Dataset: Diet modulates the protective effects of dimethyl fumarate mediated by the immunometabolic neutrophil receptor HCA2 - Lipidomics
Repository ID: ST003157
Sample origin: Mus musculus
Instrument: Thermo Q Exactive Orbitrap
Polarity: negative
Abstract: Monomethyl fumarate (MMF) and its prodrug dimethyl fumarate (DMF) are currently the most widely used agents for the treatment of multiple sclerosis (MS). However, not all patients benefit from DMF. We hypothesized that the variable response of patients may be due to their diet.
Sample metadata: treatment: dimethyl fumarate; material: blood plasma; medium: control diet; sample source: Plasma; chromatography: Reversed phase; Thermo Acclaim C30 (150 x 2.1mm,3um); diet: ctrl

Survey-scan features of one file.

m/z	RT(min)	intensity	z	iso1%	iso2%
1086.590	13.29	1.7e5	-	-	-
1237.572	13.29	1.6e5	1	55	-
868.613	13.29	1.4e5	-	-	-
844.552	13.29	1.2e5	1	49	-
771.578	13.29	1.0e5	-	-	-
819.620	13.29	9.5e4	-	-	-
955.594	13.29	9.0e4	1	50	-
1222.565	13.29	8.0e4	1	68	-
1023.583	13.29	7.5e4	1	57	-
767.611	13.29	7.2e4	-	-	-
912.539	13.29	6.9e4	-	-	-
979.642	13.29	5.7e4	-	-	-
843.664	13.29	5.5e4	-	-	-
980.528	13.29	5.2e4	-	-	-
1048.516	13.29	4.4e4	-	-	-
1305.560	13.34	1.1e5	1	77	-
1154.578	13.34	1.1e5	1	65	-
1373.549	13.34	7.5e4	1	46	-
1091.570	13.34	6.3e4	1	60	-
1441.538	13.34	5.5e4	-	-	-
1047.627	13.34	5.1e4	-	-	-
1115.616	13.34	4.3e4	-	-	-
812.547	13.38	4.4e5	1	45	13
880.535	13.38	2.1e5	1	52	22
948.522	13.38	1.8e5	1	50	-
1016.509	13.38	1.4e5	1	51	-
1084.497	13.38	9.9e4	1	58	-
824.622	13.38	9.9e4	1	52	-
865.585	13.38	6.3e4	-	-	-
1152.484	13.38	5.0e4	-	-	-
786.650	13.38	4.5e4	-	-	-
635.507	13.38	4.2e4	-	-	-
888.613	13.43	7.2e4	-	-	-
688.592	13.43	5.4e4	-	-	-
838.601	13.46	4.8e5	1	51	-
790.578	13.46	2.8e5	1	46	-
1456.894	13.46	2.4e5	1	81	34
1536.882	13.46	1.8e5	1	78	37
1381.863	13.46	1.4e5	1	83	36
722.517	13.46	1.2e5	1	41	-
906.589	13.46	1.0e5	1	56	-
1449.851	13.46	8.3e4	1	71	47
940.686	13.46	7.6e4	-	-	-
934.662	13.46	7.2e4	1	63	-
1605.873	13.46	6.2e4	1	75	-
867.635	13.46	6.1e4	-	-	-
974.577	13.46	5.8e4	1	61	-
1524.883	13.46	4.5e4	-	-	-
1042.566	13.46	4.3e4	-	-	-
910.619	13.46	4.2e4	-	-	-
1672.858	13.46	4.2e4	-	-	-
858.561	13.46	4.0e4	-	-	-
842.633	13.51	7.1e5	1	48	22
1494.911	13.51	4.3e5	1	91	41
920.650	13.51	3.8e5	1	67	20
869.651	13.51	3.8e5	1	43	-
868.648	13.51	2.6e5	-	-	-
988.637	13.51	1.0e5	1	48	-
896.688	13.51	9.5e4	1	51	-
1562.897	13.51	7.6e4	1	87	-
1100.840	13.51	4.1e4	-	-	-
510.883	13.51	4.1e4	-	-	-
646.860	13.51	4.1e4	-	-	-
953.634	13.51	3.9e4	-	-	-
786.570	13.55	2.8e5	1	44	-
529.465	13.55	1.4e5	-	-	-
612.560	13.55	5.4e4	-	-	-
854.557	13.55	4.7e4	-	-	-
792.864	13.55	4.7e4	-	-	-
936.637	13.55	4.2e4	1	60	-
916.649	13.59	1.8e5	1	61	24
894.665	13.59	7.8e4	1	68	-
764.564	13.61	2.6e5	1	50	18
1280.568	13.61	5.5e4	1	70	-
832.552	13.61	4.9e4	-	-	-
873.641	13.61	4.0e4	-	-	-
1062.591	13.65	6.8e5	1	53	18
798.606	13.65	5.3e5	1	47	15
1130.578	13.65	4.8e5	1	56	19
1198.565	13.65	3.4e5	1	60	25
1266.552	13.65	2.7e5	1	63	23
1334.539	13.65	1.8e5	1	68	30
626.551	13.65	1.5e5	1	40	-
599.531	13.65	1.3e5	1	38	-
1034.741	13.65	1.1e5	1	60	-
848.597	13.65	1.0e5	-	-	-
1052.561	13.65	9.5e4	-	-	-
984.573	13.65	9.1e4	-	-	-
1470.512	13.65	9.0e4	1	63	35
916.586	13.65	8.0e4	-	-	-
1144.594	13.65	7.1e4	1	63	-
1212.583	13.65	7.0e4	-	-	-
1348.558	13.65	5.1e4	1	78	-
875.620	13.65	4.8e4	1	61	-
1392.494	13.65	4.7e4	1	61	51
1011.595	13.65	4.6e4	1	64	-
988.734	13.65	4.5e4	-	-	-
1324.506	13.65	4.4e4	-	-	-
1215.556	13.65	4.4e4	1	88	-
1416.547	13.65	4.2e4	1	72	-
845.618	13.65	4.2e4	-	-	-
609.560	13.69	5.7e5	1	39	11
563.554	13.69	3.1e5	1	36	-
930.589	13.69	2.9e5	1	63	19
998.577	13.69	1.7e5	1	57	17
1402.525	13.69	1.4e5	1	59	27
794.575	13.69	1.4e5	1	49	-
1066.565	13.69	1.2e5	1	61	-
1134.552	13.69	9.2e4	1	76	-
1120.548	13.69	7.6e4	-	-	-
1188.534	13.69	7.5e4	-	-	-
1202.541	13.69	7.1e4	1	59	-
1538.503	13.69	7.0e4	1	58	-
802.489	13.69	6.5e4	-	-	-
1008.619	13.69	6.4e4	1	49	-
1256.523	13.69	6.0e4	-	-	-
1147.567	13.69	5.8e4	1	65	-
854.633	13.69	5.8e4	-	-	-
805.648	13.69	5.5e4	-	-	-
1079.580	13.69	5.1e4	1	76	-
1283.539	13.69	4.8e4	1	66	-
1270.531	13.69	4.7e4	1	58	-
1606.490	13.69	4.2e4	1	81	-
1484.535	13.69	4.2e4	1	61	-
1740.239	13.69	4.1e4	1	102	-
1190.538	13.73	5.0e4	-	-	-
875.690	13.76	4.4e5	1	62	17
972.560	13.76	2.0e5	1	51	-
958.620	13.76	1.5e5	1	53	-
1026.607	13.76	1.1e5	1	39	-
1319.578	13.76	1.0e5	1	66	-
943.677	13.76	1.0e5	1	61	-
1108.535	13.76	8.4e4	-	-	-
1387.567	13.76	7.5e4	1	61	-
1355.844	13.76	7.0e4	1	59	-
1094.595	13.76	6.5e4	1	83	-
896.641	13.76	5.8e4	-	-	-
815.666	13.76	5.7e4	-	-	-
1011.665	13.76	5.4e4	-	-	-
1162.584	13.76	5.3e4	1	53	-
1176.522	13.76	5.2e4	-	-	-
1079.650	13.76	5.1e4	-	-	-
1333.593	13.76	4.7e4	-	-	-
979.639	13.80	7.1e5	1	54	18
780.639	13.80	5.2e5	1	51	17
904.573	13.80	3.8e5	1	52	-
1115.614	13.80	3.2e5	1	64	21
1183.602	13.80	2.3e5	1	52	18
1040.549	13.80	1.4e5	1	58	-
636.596	13.80	9.8e4	-	-	-
817.619	13.80	8.9e4	-	-	-
894.628	13.80	8.1e4	-	-	-
1646.979	13.80	7.9e4	1	81	-
822.567	13.80	6.5e4	-	-	-
682.601	13.80	5.2e4	-	-	-
2282.504	13.80	4.5e4	1	176	-
1047.627	13.85	5.0e5	1	54	16
1469.396	13.85	3.7e5	1	51	-
754.579	13.85	3.2e5	1	49	15
1503.389	13.85	2.5e5	2	104	-
1537.384	13.85	2.4e5	1	50	-
1740.845	13.85	1.7e5	1	105	51
1605.370	13.85	1.6e5	-	-	-
1251.589	13.85	1.5e5	1	60	21
1550.895	13.85	1.2e5	1	79	26
926.918	13.85	1.1e5	2	82	-
1570.877	13.85	1.1e5	2	201	-
762.568	13.85	8.7e4	-	-	-
1673.362	13.85	8.7e4	-	-	-
1618.887	13.85	8.6e4	1	98	-
1638.861	13.85	8.5e4	2	134	-
1387.872	13.85	8.2e4	-	-	-
1470.091	13.85	8.0e4	-	-	-
970.618	13.85	8.0e4	-	-	-
1061.641	13.85	7.8e4	1	54	-
2268.551	13.85	7.6e4	-	-	-
1510.901	13.85	7.6e4	1	89	-
1265.605	13.85	5.6e4	-	-	-
367.225	13.85	5.5e4	-	-	-
367.476	13.85	5.3e4	-	-	-
1326.751	13.85	5.1e4	-	-	-
1526.851	13.85	4.9e4	-	-	-
1662.829	13.85	4.4e4	1	119	-
1038.597	13.85	4.1e4	-	-	-
857.679	13.91	5.0e5	1	45	11
610.581	13.91	4.3e5	1	48	-
1672.857	13.91	4.2e5	1	101	42
956.670	13.91	3.0e5	1	53	-
878.653	13.91	3.0e5	1	49	44
656.586	13.91	3.0e5	1	41	-
1008.722	13.91	2.4e5	1	59	18
905.672	13.91	1.5e5	1	59	-
925.667	13.91	1.4e5	1	48	-
734.501	13.91	1.4e5	-	-	-
892.924	13.91	1.1e5	2	78	-
962.721	13.91	1.1e5	1	63	-
1808.832	13.91	9.3e4	1	83	56
993.655	13.91	9.0e4	1	54	-
960.912	13.91	7.9e4	2	100	-
1024.659	13.91	7.5e4	-	-	-
1197.618	13.91	6.9e4	-	-	-
994.906	13.91	6.8e4	2	131	-
1129.629	13.91	6.6e4	1	55	-
646.557	13.91	6.4e4	-	-	-
1076.709	13.91	6.4e4	1	60	-
1686.877	13.91	6.1e4	1	79	-
1594.835	13.91	4.7e4	1	107	85
1455.556	13.91	4.4e4	-	-	-
1028.901	13.91	4.3e4	2	93	-
1876.822	13.91	4.3e4	-	-	-
1452.900	13.94	2.4e5	1	79	-
1219.811	13.94	8.3e4	-	-	-
1173.806	13.94	4.8e4	-	-	-
790.544	13.98	8.2e4	1	50	-
862.639	13.98	5.3e4	-	-	-
724.532	13.98	4.1e4	-	-	-
924.558	13.98	4.0e4	-	-	-
828.597	14.02	7.5e5	1	54	-
788.585	14.02	3.9e5	1	47	16
820.612	14.02	3.3e5	1	48	15
846.568	14.02	2.9e5	1	51	13
1500.921	14.02	2.4e5	1	74	33
849.675	14.02	2.0e5	1	55	17
896.584	14.02	1.7e5	1	54	-
914.556	14.02	1.6e5	1	55	17
982.543	14.02	1.5e5	1	52	-
873.677	14.02	1.4e5	1	54	-
771.577	14.02	1.1e5	-	-	-
1050.531	14.02	9.8e4	1	63	-
964.573	14.02	8.6e4	1	64	-
740.564	14.02	8.6e4	1	56	-
1032.560	14.02	8.2e4	1	49	-
1118.518	14.02	6.4e4	1	66	-
856.573	14.02	6.2e4	1	64	-
760.590	14.02	4.6e4	-	-	-
1254.489	14.02	3.9e4	-	-	-
789.648	14.02	3.9e4	-	-	-
986.652	14.02	3.8e4	1	57	-
918.664	14.04	1.7e5	1	49	-
1100.547	14.04	6.0e4	-	-	-
1186.505	14.04	5.3e4	1	47	-
1168.536	14.04	3.8e4	1	63	62
766.579	14.08	3.2e5	1	46	13
852.636	14.08	1.4e5	1	42	37
930.657	14.08	1.4e5	1	55	-
1265.816	14.08	1.1e5	1	63	34
752.564	14.08	8.5e4	1	49	-
834.568	14.08	7.6e4	1	52	-
1225.578	14.08	6.3e4	1	61	-
902.557	14.08	4.5e4	1	52	-
862.669	14.12	3.9e5	1	53	17
757.626	14.12	2.7e5	1	46	13
953.625	14.12	2.1e5	1	51	17
1021.613	14.12	1.6e5	1	55	18
1089.601	14.12	1.2e5	1	66	-
1157.588	14.12	9.1e4	1	54	-
708.619	14.12	8.4e4	1	49	-
885.640	14.15	3.8e5	1	46	16
662.613	14.15	1.2e5	1	47	-
1254.553	14.15	6.4e4	-	-	-
1293.567	14.15	5.3e4	1	59	-
1178.783	14.15	5.3e4	-	-	-
792.594	14.15	3.9e4	-	-	-
938.555	14.19	6.4e5	1	52	-
812.585	14.19	5.7e5	1	55	17
1006.543	14.19	5.0e5	1	57	-
1074.530	14.19	3.6e5	1	53	-
914.615	14.19	2.9e5	1	44	14
1142.518	14.19	2.6e5	1	58	22
1210.505	14.19	1.9e5	1	55	23
982.603	14.19	1.7e5	1	56	14
1050.591	14.19	1.4e5	1	59	15
786.605	14.19	1.3e5	1	54	-
1278.491	14.19	1.3e5	1	59	27
880.572	14.19	1.2e5	1	57	-
1118.578	14.19	1.1e5	1	47	-
860.539	14.19	8.6e4	1	52	41
1186.565	14.19	7.9e4	1	69	-
735.504	14.19	6.8e4	-	-	-
948.560	14.19	6.7e4	1	46	-
996.514	14.19	6.7e4	1	53	-
928.527	14.19	6.5e4	1	45	-
1414.466	14.19	6.4e4	1	60	-
1064.500	14.19	6.3e4	-	-	-
1322.541	14.19	5.5e4	-	-	-
1147.786	14.19	5.5e4	-	-	-
1132.486	14.19	5.4e4	1	42	-
887.558	14.19	5.2e4	-	-	-
1156.531	14.19	5.2e4	-	-	-
1482.452	14.19	4.9e4	1	70	-
1224.514	14.19	4.7e4	-	-	-
1016.547	14.19	4.5e4	1	57	-
1390.528	14.19	4.0e4	-	-	-
884.643	14.24	3.6e5	-	-	-
869.681	14.24	2.5e5	1	68	20
1193.794	14.24	1.0e5	1	61	-
1346.478	14.24	8.9e4	1	69	-
937.673	14.24	6.2e4	1	67	-
1020.619	14.24	4.5e4	-	-	-
1292.503	14.24	4.1e4	-	-	-
840.661	14.27	6.0e5	1	55	15
906.588	14.27	4.1e5	1	59	20
910.658	14.27	3.6e5	-	-	-
794.655	14.27	3.1e5	1	51	16
974.576	14.27	2.4e5	1	53	19
1042.564	14.27	2.2e5	1	50	25
960.636	14.27	2.1e5	1	52	-
1110.551	14.27	1.6e5	1	48	23
908.647	14.27	1.3e5	1	46	-
830.634	14.27	1.3e5	-	-	-
1028.624	14.27	1.3e5	1	61	-
1178.540	14.27	1.0e5	1	49	-
1096.612	14.27	9.0e4	1	61	-
1164.600	14.27	7.1e4	1	60	-
952.632	14.27	6.9e4	-	-	-
1246.528	14.27	6.8e4	1	72	-
978.647	14.27	6.5e4	-	-	-
1232.586	14.27	5.7e4	1	59	-
1005.659	14.27	5.1e4	-	-	-
1314.515	14.27	4.7e4	1	62	-
940.675	14.31	2.0e5	1	50	-
875.691	14.31	1.4e5	-	-	-
864.659	14.31	9.4e4	1	48	-
854.675	14.31	6.3e4	-	-	-
1008.663	14.31	5.3e4	-	-	-
1046.634	14.31	4.8e4	-	-	-
1300.573	14.31	4.5e4	1	61	-
826.682	14.35	5.8e5	1	54	15
1225.820	14.35	2.0e5	1	74	27
1179.815	14.35	1.4e5	1	62	-
865.619	14.35	1.0e5	-	-	-
889.678	14.35	9.5e4	-	-	-
1293.808	14.35	5.6e4	1	85	-
841.616	14.39	1.0e5	-	-	-
934.620	14.39	9.1e4	1	58	-
944.679	14.39	8.3e4	1	57	-
716.527	14.39	6.3e4	-	-	-
1070.593	14.39	5.3e4	-	-	-
810.652	14.39	4.2e4	-	-	-
942.854	14.39	3.9e4	-	-	-
1138.581	14.39	3.9e4	-	-	-
866.631	14.43	6.6e5	1	53	-
588.900	14.43	5.5e5	1	12	-
520.912	14.43	4.8e5	1	6	-
848.582	14.43	4.3e5	1	55	10
656.888	14.43	3.4e5	1	14	-
724.875	14.43	3.0e5	-	-	-
602.916	14.43	2.5e5	-	-	-
984.559	14.43	2.5e5	1	42	13
916.571	14.43	2.4e5	1	50	-
742.579	14.43	2.2e5	1	43	-
452.924	14.43	2.0e5	-	-	-
534.927	14.43	1.6e5	-	-	-
1052.545	14.43	1.6e5	1	55	-
670.904	14.43	1.6e5	-	-	-
702.547	14.43	1.6e5	1	40	-
1120.533	14.43	1.4e5	1	51	-
792.863	14.43	1.4e5	-	-	-
738.891	14.43	1.3e5	-	-	-
316.948	14.43	1.2e5	-	-	-
578.871	14.43	1.1e5	-	-	-
646.859	14.43	1.1e5	-	-	-
1188.519	14.43	9.5e4	1	62	-
311.202	14.43	9.2e4	-	-	-
311.169	14.43	9.1e4	-	-	-
339.201	14.43	8.9e4	-	-	-
378.154	14.43	8.8e4	-	-	-
860.851	14.43	8.5e4	-	-	-
714.847	14.43	8.4e4	-	-	-
510.883	14.43	8.3e4	-	-	-
806.879	14.43	8.2e4	-	-	-
384.936	14.43	7.6e4	-	-	-
810.567	14.43	6.4e4	-	-	-
466.940	14.43	6.4e4	-	-	-
668.519	14.43	6.0e4	-	-	-
782.834	14.43	5.9e4	-	-	-
774.582	14.43	5.6e4	-	-	-
294.180	14.43	5.2e4	-	-	-
1324.492	14.43	5.1e4	-	-	-
344.999	14.43	5.1e4	-	-	-
582.883	14.43	5.1e4	-	-	-
928.839	14.43	5.1e4	-	-	-
698.876	14.43	4.8e4	-	-	-
459.328	14.43	4.7e4	-	-	-
514.895	14.43	4.6e4	-	-	-
1170.540	14.43	4.5e4	-	-	-
565.128	14.43	4.3e4	-	-	-
592.887	14.43	4.2e4	-	-	-
960.445	14.43	4.2e4	-	-	-
928.591	14.43	4.1e4	-	-	-
1096.421	14.43	4.0e4	-	-	-
660.874	14.43	3.9e4	-	-	-
596.899	14.43	3.9e4	-	-	-
814.644	14.48	5.4e5	1	51	-
792.616	14.48	4.3e5	1	47	11
768.639	14.48	3.5e5	1	51	13
754.578	14.48	2.2e5	1	50	-
1387.562	14.48	1.4e5	1	56	34
680.622	14.48	1.0e5	-	-	-
896.639	14.48	8.1e4	1	61	-
